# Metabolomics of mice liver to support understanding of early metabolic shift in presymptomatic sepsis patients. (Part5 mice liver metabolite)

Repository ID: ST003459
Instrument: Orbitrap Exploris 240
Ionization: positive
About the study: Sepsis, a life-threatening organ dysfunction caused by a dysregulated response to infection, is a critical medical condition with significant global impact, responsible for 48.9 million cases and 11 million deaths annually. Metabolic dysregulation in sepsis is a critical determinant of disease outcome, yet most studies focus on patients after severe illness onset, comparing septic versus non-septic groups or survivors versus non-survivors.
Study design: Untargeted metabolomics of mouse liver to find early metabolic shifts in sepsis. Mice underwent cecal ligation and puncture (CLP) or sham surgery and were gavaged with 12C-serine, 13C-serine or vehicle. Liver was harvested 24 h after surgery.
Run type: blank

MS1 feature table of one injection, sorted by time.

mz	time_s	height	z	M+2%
660.489	572	1.7e5	-	-
257.247	572	8.8e4	-	-
616.462	572	2.8e5	-	-
601.440	572	1.6e5	-	-
277.180	572	1.0e5	-	-
150.027	572	9.4e4	-	-
72.044	572	9.0e4	-	-
239.200	572	7.6e4	-	-
528.411	573	3.2e5	-	-
269.209	573	2.8e5	-	-
572.437	573	2.8e5	-	-
280.225	573	2.7e5	-	-
264.253	573	2.3e5	-	-
361.222	573	2.2e5	-	-
236.072	573	1.2e5	-	-
151.112	573	9.8e4	-	-
223.169	573	7.3e4	-	-
225.132	574	1.0e5	-	-
200.128	574	9.7e4	-	-
313.329	574	8.9e4	-	-
484.385	574	2.4e5	-	-
579.426	574	1.6e5	2	-
297.242	574	1.5e5	-	-
446.774	574	1.2e5	-	-
308.279	575	3.7e5	-	-
396.332	575	2.5e5	-	-
440.358	575	2.5e5	-	-
335.279	575	2.4e5	-	-
352.306	575	2.3e5	-	-
408.254	575	1.9e5	-	-
115.038	576	1.6e5	-	-
469.294	576	9.3e4	-	-
644.494	576	2.6e5	-	-
341.172	577	2.6e5	-	-
298.274	577	1.4e5	-	-
280.263	577	1.3e5	-	-
293.209	577	9.9e4	-	-
89.071	577	8.4e4	-	-
594.446	577	7.0e4	-	-
105.070	577	9.3e4	-	-
782.570	577	8.8e4	-	-
188.128	577	7.8e4	-	-
241.216	578	2.1e5	-	-
768.477	578	2.0e5	-	-
688.519	578	9.9e4	-	-
244.191	578	7.8e4	-	-
387.274	579	2.4e5	-	-
452.280	579	2.0e5	-	-
320.243	579	1.9e5	-	-
443.240	579	1.1e5	-	-
366.777	579	1.5e5	-	-
298.347	579	1.4e5	-	-
135.117	579	9.6e4	-	-
694.496	579	8.2e4	-	-
227.164	580	2.5e5	-	-
397.304	581	3.9e5	2	-
325.178	581	2.2e5	-	-
139.112	581	2.1e5	-	-
199.133	581	2.1e5	-	-
332.279	581	1.3e5	-	-
520.333	581	9.4e4	-	-
593.442	581	2.6e5	2	-
585.362	581	2.3e5	-	-
121.101	581	1.3e5	-	-
497.309	581	1.1e5	-	-
137.096	581	8.8e4	-	-
557.414	582	2.0e5	2	-
441.330	582	1.6e5	-	-
535.335	582	1.1e5	-	-
269.211	582	1.0e5	-	-
221.117	582	9.3e4	-	-
213.185	582	8.0e4	-	-
557.348	583	1.0e5	-	-
71.049	583	9.6e4	-	-
103.075	583	8.1e4	-	-
237.185	583	7.7e4	-	-
177.112	584	1.9e5	-	-
70.073	584	1.2e5	-	-
136.990	584	8.8e4	-	-
99.080	584	8.7e4	-	-
89.071	584	8.0e4	-	-
540.332	585	3.7e5	1	-
394.329	585	2.7e5	-	-
496.306	585	2.6e5	-	-
99.044	585	8.9e4	-	-
139.075	585	7.9e4	-	-
296.899	585	7.9e4	-	-
444.362	585	1.6e5	-	-
518.812	585	8.4e4	-	-
332.860	586	9.6e4	-	-
183.174	586	8.0e4	-	-
507.793	586	6.8e4	-	-
343.295	587	2.1e5	-	-
70.065	587	7.0e4	-	-
267.194	587	1.6e5	-	-
207.159	587	6.3e4	-	-
406.120	588	2.1e5	-	-
565.855	588	1.2e5	-	-
199.133	588	6.6e4	-	-
535.400	589	1.3e5	-	-
408.117	589	9.5e4	-	-
253.180	589	8.6e4	-	-
521.829	589	7.3e4	-	-
163.075	589	6.7e4	-	-
227.201	589	2.6e5	-	-
209.190	589	1.7e5	-	-
244.227	589	1.0e5	-	-
631.392	589	8.8e4	-	-
427.378	589	7.1e4	-	-
469.296	590	9.0e4	-	-
150.027	590	9.0e4	-	-
86.060	590	8.8e4	-	-
481.817	590	7.3e4	-	-
233.190	590	6.8e4	-	-
365.303	590	5.9e4	-	-
339.214	591	1.3e5	-	-
299.222	591	1.2e5	-	-
183.138	591	7.0e4	-	-
141.001	591	6.3e4	-	-
380.301	591	6.2e4	-	-
571.429	591	2.7e5	-	-
383.141	591	2.2e5	-	-
240.232	591	1.2e5	-	-
257.248	591	7.2e4	-	-
313.178	591	6.9e4	-	-
193.122	591	6.8e4	-	-
214.217	592	4.0e5	-	-
253.142	592	6.1e4	-	-
301.237	593	1.3e5	-	-
337.272	593	8.6e4	-	-
193.970	593	7.9e4	-	-
296.899	593	7.0e4	-	-
848.514	593	6.3e4	-	-
225.221	593	6.0e4	-	-
187.096	593	5.9e4	-	-
570.458	593	5.2e4	-	-
564.359	593	7.2e4	-	-
88.022	593	6.8e4	-	-
197.117	593	6.8e4	-	-
308.280	593	6.4e4	-	-
472.781	593	6.3e4	-	-
143.107	594	7.3e4	-	-
571.931	595	1.4e5	-	-
311.219	595	1.3e5	-	-
323.916	595	9.7e4	-	-
134.959	595	8.7e4	-	-
103.050	595	6.5e4	-	-
152.969	595	5.6e4	-	-
289.237	595	1.6e5	-	-
513.387	595	1.2e5	-	-
315.253	595	8.2e4	-	-
355.246	595	7.9e4	-	-
512.795	595	7.8e4	-	-
528.768	595	7.3e4	-	-
112.039	595	6.6e4	-	-
355.287	595	5.0e4	-	-
185.154	596	7.8e4	-	-
361.222	596	7.5e4	-	-
450.306	596	6.4e4	-	-
293.209	596	6.3e4	-	-
276.290	597	1.8e5	-	-
127.112	597	1.3e5	-	-
253.180	597	8.3e4	-	-
153.127	597	7.8e4	-	-
333.264	597	7.1e4	-	-
125.032	597	6.2e4	-	-
285.242	597	2.9e5	-	-
356.352	597	1.5e5	-	-
614.448	597	1.3e5	-	-
615.454	597	8.7e4	-	-
225.185	597	7.9e4	-	-
268.227	597	7.0e4	-	-
175.036	597	5.5e4	-	-
87.084	598	2.2e5	-	-
329.211	598	1.8e5	-	-
243.195	598	1.5e5	-	-
570.421	598	1.4e5	-	-
123.055	598	6.7e4	-	-
256.300	598	6.4e4	-	-
300.290	598	6.2e4	-	-
526.395	599	1.8e5	-	-
223.064	599	1.6e5	-	-
237.221	599	9.5e4	-	-
624.237	599	8.9e4	-	-
223.169	599	8.6e4	-	-
144.983	599	8.5e4	-	-
291.195	599	8.1e4	-	-
295.226	599	8.1e4	-	-
109.065	599	7.9e4	-	-
649.304	599	7.1e4	-	-
507.793	599	7.1e4	-	-
230.183	599	6.4e4	-	-
371.101	599	2.6e5	-	-
480.157	599	2.2e5	1	-
445.120	599	2.2e5	-	-
297.082	599	2.0e5	-	-
438.343	599	9.5e4	-	-
491.309	599	8.7e4	-	-
139.075	599	7.8e4	-	-
141.000	599	7.7e4	-	-
600.698	599	7.2e4	-	-
282.204	599	6.6e4	-	-
482.369	600	1.3e5	-	-
315.134	600	6.6e4	-	-
137.096	601	8.0e4	-	-
313.310	601	7.0e4	-	-
359.243	601	1.0e5	-	-
482.405	601	8.4e4	-	-
103.075	601	7.7e4	-	-
88.022	601	6.5e4	-	-
358.241	602	1.3e5	-	-
285.206	602	7.1e4	-	-
353.230	603	3.0e5	-	-
400.342	603	1.2e5	-	-
249.206	603	6.5e4	-	-
276.225	603	6.0e4	-	-
294.240	603	3.1e5	-	-
549.918	603	1.3e5	-	-
348.275	603	1.1e5	-	-
535.335	603	9.3e4	-	-
327.078	603	9.2e4	-	-
277.180	603	8.5e4	-	-
326.147	603	7.5e4	-	-
265.252	603	6.0e4	-	-
367.251	604	1.7e5	-	-
258.214	604	1.2e5	-	-
343.296	604	6.3e4	-	-
175.096	604	6.2e4	-	-
491.374	604	8.9e4	-	-
398.233	604	8.4e4	-	-
168.102	604	6.6e4	-	-
593.442	604	6.5e4	-	-
609.881	605	6.7e4	-	-
549.416	606	2.0e5	-	-
183.138	606	7.9e4	-	-
125.032	606	7.5e4	-	-
98.079	606	7.3e4	-	-
319.284	606	7.0e4	-	-
70.065	606	6.5e4	-	-
199.133	606	6.4e4	-	-
200.128	606	1.1e5	-	-
144.066	606	8.4e4	-	-
760.463	606	6.7e4	-	-
615.455	606	6.1e4	-	-
309.240	607	1.2e5	-	-
301.237	607	9.4e4	-	-
653.407	607	7.8e4	-	-
193.159	607	6.4e4	-	-
608.385	607	6.3e4	-	-
360.362	608	1.8e5	-	-
517.778	608	8.5e4	-	-
225.185	608	8.5e4	-	-
532.711	608	8.1e4	-	-
187.096	608	7.7e4	-	-
89.964	608	7.0e4	-	-
601.375	608	6.0e4	-	-
518.813	608	5.9e4	-	-
469.329	608	5.9e4	-	-
115.039	608	1.4e5	-	-
144.983	608	7.5e4	-	-
526.432	608	7.1e4	-	-
129.048	608	6.6e4	-	-
87.085	609	8.3e4	-	-
85.101	609	8.0e4	-	-
415.211	609	7.0e4	-	-
136.990	609	6.9e4	-	-
152.969	609	6.8e4	-	-
256.300	609	6.2e4	-	-
127.075	609	6.1e4	-	-
250.214	610	1.8e5	-	-
479.371	610	8.1e4	-	-
347.125	610	5.6e4	-	-
700.261	610	5.6e4	-	-
570.458	611	6.6e4	-	-
321.240	612	1.3e5	-	-
380.337	612	8.1e4	-	-
112.039	612	7.7e4	-	-
183.174	612	7.6e4	-	-
361.222	612	7.3e4	-	-
89.964	612	6.8e4	-	-
184.133	612	6.8e4	-	-
106.086	612	5.4e4	-	-
87.084	612	2.2e5	-	-
630.480	612	8.6e4	-	-
103.050	612	7.2e4	-	-
143.107	612	6.1e4	-	-
586.453	613	1.1e5	-	-
469.296	613	9.6e4	-	-
244.191	613	9.2e4	-	-
285.298	613	7.9e4	-	-
244.227	613	6.9e4	-	-
477.803	613	6.7e4	-	-
153.127	613	6.6e4	-	-
179.143	613	5.1e4	-	-
527.403	614	1.5e5	-	-
542.426	614	9.3e4	-	-
313.178	614	7.2e4	-	-
237.185	614	6.9e4	-	-
150.112	614	6.6e4	-	-
336.311	614	6.1e4	-	-
498.400	614	1.1e5	-	-
387.322	614	1.1e5	-	-
135.117	614	8.9e4	-	-
804.490	614	8.8e4	-	-
125.032	614	7.6e4	-	-
318.264	614	7.5e4	-	-
326.147	614	7.4e4	-	-
96.044	614	6.9e4	-	-
380.300	614	6.7e4	-	-
491.309	614	6.3e4	-	-
315.253	614	5.8e4	-	-
303.289	615	1.7e5	-	-
300.290	615	8.1e4	-	-
383.246	615	7.5e4	-	-
313.310	615	6.5e4	-	-
283.225	615	6.5e4	-	-
320.316	616	1.8e5	-	-
281.912	616	1.0e5	-	-
556.442	616	7.7e4	-	-
311.295	616	1.6e5	-	-
114.066	616	7.4e4	-	-
127.075	616	7.3e4	-	-
67.054	616	7.2e4	-	-
135.969	616	6.5e4	-	-
564.359	616	6.4e4	-	-
129.048	616	6.0e4	-	-
385.154	617	3.9e5	-	-
394.214	617	1.2e5	-	-
410.348	617	8.8e4	-	-
265.253	617	8.1e4	-	-
131.070	617	8.1e4	-	-
190.988	617	7.4e4	-	-
495.224	617	7.3e4	-	-
158.118	617	6.9e4	-	-
305.269	618	1.6e5	-	-
135.080	618	1.0e5	-	-
281.209	618	8.8e4	-	-
322.295	618	8.4e4	-	-
472.780	618	8.3e4	-	-
154.123	618	7.3e4	-	-
649.303	618	7.3e4	-	-
331.889	618	7.2e4	-	-
352.246	618	8.8e4	-	-
296.899	618	8.8e4	-	-
139.075	618	7.8e4	-	-
210.110	618	6.7e4	-	-
197.117	618	6.1e4	-	-
527.905	619	1.2e5	-	-
325.235	619	8.3e4	-	-
246.862	619	8.0e4	-	-
624.236	619	6.9e4	-	-
121.954	619	6.5e4	-	-
148.097	619	5.5e4	-	-
345.257	620	9.8e4	-	-
113.096	620	7.0e4	-	-
546.400	620	6.0e4	-	-
399.272	620	8.7e4	-	-
422.311	620	6.8e4	-	-
221.117	621	9.8e4	-	-
137.096	621	9.4e4	-	-
619.527	621	6.9e4	-	-
142.086	621	6.2e4	-	-
532.711	621	6.1e4	-	-
88.022	622	7.5e4	-	-
267.231	622	7.2e4	-	-
185.154	622	6.5e4	-	-
503.799	622	6.3e4	-	-
268.227	622	6.8e4	-	-
295.226	622	5.6e4	-	-
289.274	623	7.3e4	-	-
183.138	623	7.2e4	-	-
397.272	623	6.8e4	-	-
135.102	623	6.3e4	-	-
355.287	623	5.7e4	-	-
600.698	624	8.1e4	-	-
207.174	624	7.0e4	-	-
467.301	624	6.6e4	-	-
760.463	624	6.5e4	-	-
269.174	624	5.1e4	-	-
701.409	624	1.0e5	-	-
321.240	624	9.5e4	-	-
337.272	624	8.9e4	-	-
549.507	624	7.1e4	-	-
343.296	624	6.3e4	-	-
168.102	624	6.1e4	-	-
253.143	624	6.0e4	-	-
229.143	624	6.0e4	-	-
479.371	625	7.5e4	-	-
123.055	625	7.3e4	-	-
119.086	625	6.0e4	-	-
684.203	625	5.7e4	-	-
463.343	626	8.8e4	-	-
114.055	626	8.4e4	-	-
517.779	626	6.9e4	-	-
154.123	626	6.0e4	-	-
207.159	626	5.8e4	-	-
144.102	626	5.2e4	-	-
283.263	626	3.9e5	1	-
380.337	626	7.7e4	-	-
143.070	626	7.5e4	-	-
